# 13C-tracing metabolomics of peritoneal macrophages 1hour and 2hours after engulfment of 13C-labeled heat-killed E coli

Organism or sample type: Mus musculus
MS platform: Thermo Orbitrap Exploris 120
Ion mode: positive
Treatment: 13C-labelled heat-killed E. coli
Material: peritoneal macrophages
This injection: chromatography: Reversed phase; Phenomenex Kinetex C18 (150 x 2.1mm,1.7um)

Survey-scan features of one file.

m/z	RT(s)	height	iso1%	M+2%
145.954	167	4.2e4	-	-
469.329	167	4.1e4	-	-
97.076	168	7.7e5	-	-
186.981	168	5.2e5	6	-
140.082	168	4.7e5	-	-
107.061	168	1.5e5	-	-
226.012	168	1.1e5	-	-
96.068	168	1.0e5	-	-
537.417	168	6.7e4	-	-
311.126	168	5.2e4	-	-
126.066	168	4.8e4	-	-
117.066	168	4.8e4	-	-
141.983	168	2.2e5	-	-
165.991	168	9.4e4	-	-
181.988	168	5.3e4	-	-
788.520	168	5.1e4	-	-
136.022	168	4.3e4	-	-
89.008	168	6.5e4	-	-
354.932	168	4.7e4	-	-
257.168	168	4.1e4	-	-
133.033	168	4.0e4	-	-
328.194	168	4.3e4	-	-
105.043	168	4.3e4	-	-
130.522	168	4.2e4	-	-
90.507	169	3.7e5	-	-
748.528	169	4.9e5	46	-
224.989	169	7.0e4	-	-
771.514	169	6.8e4	-	-
333.300	169	4.3e4	-	-
355.282	169	1.1e5	-	-
209.013	169	1.1e5	-	-
297.290	169	9.7e4	-	-
205.017	169	6.1e4	-	-
182.962	169	5.8e4	-	-
223.988	170	6.5e5	-	-
180.150	170	4.1e4	-	-
99.512	170	6.5e5	-	-
766.538	170	2.0e5	-	-
143.959	170	9.2e4	-	-
715.215	170	6.2e4	-	-
131.534	170	8.5e5	-	-
111.522	170	4.3e5	-	-
383.367	170	2.7e5	28	-
112.520	170	1.7e5	-	-
110.522	171	1.3e5	-	-
721.594	171	8.8e4	-	-
768.554	171	7.4e5	43	12
767.542	171	9.0e4	-	-
820.623	171	5.7e4	-	-
816.703	171	4.4e4	-	-
840.574	171	4.2e4	-	-
787.669	171	3.9e4	-	-
113.017	171	2.7e5	-	-
132.035	171	1.1e5	-	-
714.214	171	9.3e4	-	-
115.964	171	5.0e4	-	-
384.329	171	5.0e4	-	-
207.018	171	2.8e5	-	-
114.128	171	1.1e5	-	-
98.014	171	6.1e4	-	-
594.432	171	5.3e4	-	-
265.253	171	5.1e4	-	-
672.526	171	4.2e4	-	-
100.510	172	2.2e5	-	-
178.991	172	5.1e4	-	-
181.014	172	4.6e4	-	-
812.518	172	4.6e4	-	-
596.910	172	3.9e4	-	-
716.212	172	4.3e4	-	-
173.078	172	4.0e4	-	-
112.520	172	1.7e5	-	-
705.590	172	7.7e4	-	-
147.984	172	4.8e4	-	-
107.061	173	1.5e5	-	-
175.098	173	9.3e4	-	-
119.082	173	7.7e4	-	-
480.345	173	7.4e4	-	-
572.419	173	4.7e4	-	-
100.063	173	4.5e4	-	-
575.398	173	3.9e4	-	-
126.103	173	9.4e5	-	-
87.092	173	8.9e5	-	-
101.071	173	6.7e5	-	-
552.884	173	4.0e4	-	-
550.406	173	6.7e4	53	-
232.182	173	4.9e4	-	-
130.134	173	5.6e4	-	-
168.149	173	3.9e4	-	-
133.530	174	6.2e4	-	-
142.991	174	5.7e4	-	-
530.870	174	5.3e4	59	-
343.131	174	1.9e5	19	-
202.109	174	1.1e5	-	-
238.907	174	4.3e4	-	-
167.129	174	4.7e5	-	-
138.103	174	2.8e5	-	-
169.145	174	2.7e5	-	-
181.145	174	1.9e5	-	-
208.156	174	1.6e5	-	-
206.140	174	1.5e5	-	-
